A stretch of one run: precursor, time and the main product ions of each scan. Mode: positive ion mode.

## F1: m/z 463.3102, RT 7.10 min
115.0376; 609
153.0874; 568
160.0937; 635
163.1422; 635
171.0643; 622
193.0396; 554
207.0427; 743
261.0053; 717
261.1434; 649
270.9604; 635
293.1973; 717
294.3100; 1000
299.1480; 581
299.9326; 554
301.0701; 690
307.1869; 581
308.1565; 798
309.2080; 703
312.2328; 595
317.1958; 690
353.2796; 554
370.2020; 649
371.1774; 743
373.1191; 743
377.2324; 743
403.2036; 581
435.6945; 798
461.3329; 987

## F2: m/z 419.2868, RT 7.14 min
113.0522; 686
132.1044; 785
135.0208; 657
138.9772; 629
146.9770; 643
150.0276; 1000
171.0596; 586
172.1081; 657
175.1157; 686
176.8382; 614
207.1401; 714
213.1052; 772
215.0468; 729
225.1823; 729
240.8974; 671
263.0202; 986
273.1546; 629
292.2245; 743
309.2081; 772
311.9554; 800
333.2594; 886
334.1457; 643
345.1905; 600
356.3585; 600
371.2627; 757
377.1862; 643
401.2867; 629
417.1960; 871

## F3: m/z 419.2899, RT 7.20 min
85.9944; 644
115.0739; 548
130.9963; 548
132.1001; 1000
133.1005; 698
140.0482; 534
149.0224; 589
158.0749; 685
171.0610; 986
176.9651; 877
193.0811; 589
261.0473; 534
289.1463; 698
293.1467; 617
304.1070; 658
307.2184; 562
311.2831; 767
312.3067; 754
318.2841; 644
321.1318; 548
327.2367; 630
329.1775; 617
330.2426; 534
340.1662; 575
359.2960; 575
402.2022; 603
417.2915; 617
417.3276; 534

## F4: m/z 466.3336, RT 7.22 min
112.0439; 366
133.0962; 366
137.9874; 357
147.0852; 375
168.1375; 482
169.0179; 741
196.9491; 455
216.0685; 581
237.1134; 366
250.9751; 384
265.1173; 420
281.0587; 366
292.9592; 366
294.3098; 1000
295.3156; 393
300.9392; 366
303.7224; 357
312.3261; 625
313.3201; 384
337.1693; 357
341.1424; 420
353.2013; 402
359.1341; 357
373.2384; 366
378.1987; 420
378.2915; 357
393.2919; 438
464.3143; 723

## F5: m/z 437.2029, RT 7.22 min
95.0808; 651
138.1370; 809
171.0551; 857
183.9362; 698
195.1391; 587
199.1008; 841
206.1882; 730
231.1079; 619
235.0298; 793
255.1250; 619
256.8875; 619
272.1696; 698
273.0659; 730
279.9630; 698
295.1517; 825
295.2097; 603
307.1348; 587
313.3033; 1000
315.1736; 698
328.8962; 889
331.1719; 778
333.2195; 603
342.8670; 730
348.3860; 619
349.2067; 793
366.3483; 619
435.2125; 651
435.2964; 683

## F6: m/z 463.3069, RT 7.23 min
132.9356; 455
135.0301; 364
140.0105; 446
155.0075; 364
170.0431; 397
191.0750; 405
197.1333; 421
218.1252; 438
219.0542; 388
227.1590; 380
249.1828; 380
251.1358; 727
261.1355; 339
267.0829; 347
273.1612; 380
276.9138; 479
279.0754; 339
282.9382; 372
294.3108; 1000
309.1627; 339
315.1772; 397
315.2513; 430
324.2215; 372
371.1669; 496
373.2873; 413
399.2211; 372
461.3351; 364
463.3023; 512

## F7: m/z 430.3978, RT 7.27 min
97.1079; 107
115.0333; 109
131.0100; 134
149.0161; 112
185.0543; 125
195.1922; 109
201.0386; 128
203.9132; 107
217.1307; 130
224.9049; 121
255.2392; 107
256.2822; 121
275.2321; 107
291.0360; 112
299.0930; 114
311.2925; 1000
312.2899; 185
319.1537; 112
328.0708; 121
339.9717; 105
340.2725; 107
343.2426; 118
348.1447; 128
391.2753; 107
393.1458; 123
398.2045; 125
403.4433; 121
430.3982; 221

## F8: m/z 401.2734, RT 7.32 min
130.9577; 567
135.1110; 385
171.0624; 769
173.0355; 356
177.0102; 567
187.0370; 404
188.0554; 385
189.0520; 414
193.1890; 423
203.0142; 375
209.0850; 356
218.8483; 356
239.9418; 539
245.0352; 356
245.0787; 423
257.0374; 471
280.9421; 356
285.0161; 327
289.1702; 365
307.1175; 414
309.1628; 385
312.9045; 356
340.3528; 336
344.2455; 365
353.0482; 365
398.4296; 452
399.2133; 423
399.3048; 1000

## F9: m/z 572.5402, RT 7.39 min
131.0035; 360
157.1239; 191
161.0538; 147
161.1346; 180
171.0569; 198
188.1039; 183
237.8028; 180
293.1703; 158
294.1687; 151
295.1141; 147
328.1466; 147
423.2138; 173
437.2068; 151
437.2534; 205
479.3229; 162
516.4974; 173
523.8758; 155
526.5081; 1000
526.5735; 158
527.0072; 568
527.5018; 388
529.2972; 176
546.9946; 158
547.5342; 191
564.3649; 169
570.2463; 176
570.2802; 191
570.3872; 216

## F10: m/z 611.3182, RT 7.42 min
133.0802; 586
140.9627; 609
159.0515; 448
181.0838; 448
199.1879; 620
211.0822; 506
224.1542; 552
231.1382; 598
233.2561; 632
246.0602; 713
251.0949; 563
253.1503; 506
257.1298; 448
260.0940; 471
269.1374; 460
319.1042; 448
348.9059; 471
353.2676; 460
378.8913; 575
401.6523; 575
459.2046; 471
467.3145; 736
501.1361; 643
519.1609; 460
537.2172; 494
602.3967; 575
608.3359; 552
609.3332; 1000

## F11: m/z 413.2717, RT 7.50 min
77.0515; 521
115.0376; 575
116.0657; 863
128.0725; 931
136.1228; 616
137.0244; 562
139.0076; 904
140.9626; 822
148.9652; 739
156.0638; 521
163.0788; 657
171.0090; 630
171.0402; 589
186.1514; 835
207.1228; 616
215.0875; 562
235.9420; 575
238.1339; 589
265.1107; 575
265.1787; 644
274.2796; 616
305.0995; 575
307.1346; 548
312.2996; 685
322.2636; 1000
323.1946; 603
380.2120; 671
410.3460; 767

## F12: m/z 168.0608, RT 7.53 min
57.0224; 144
88.1187; 177
98.9724; 86
100.9845; 167
102.9502; 234
112.0273; 541
112.0439; 263
112.9952; 215
115.0142; 220
122.9536; 148
124.0098; 167
128.9765; 182
131.0011; 1000
131.0314; 254
131.1648; 53
132.0202; 239
132.8417; 124
132.9471; 91
146.9722; 211
152.9719; 187
164.9761; 144

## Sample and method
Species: Homo sapiens
MS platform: maXis
Study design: Sputum samples from cystic fibrosis patients were analysed by UPLC-MS on a maXis instrument. Each sample comes from a different patient and no treatment comparison is defined.
Preparation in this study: UPLC separation with high-resolution qTOF MS on a Bruker maXis.
Method: UPLC, Bruker maXis
Material: sputum
Clinical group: cystic fibrosis
Project: UPLC May 2014 CF Sputum
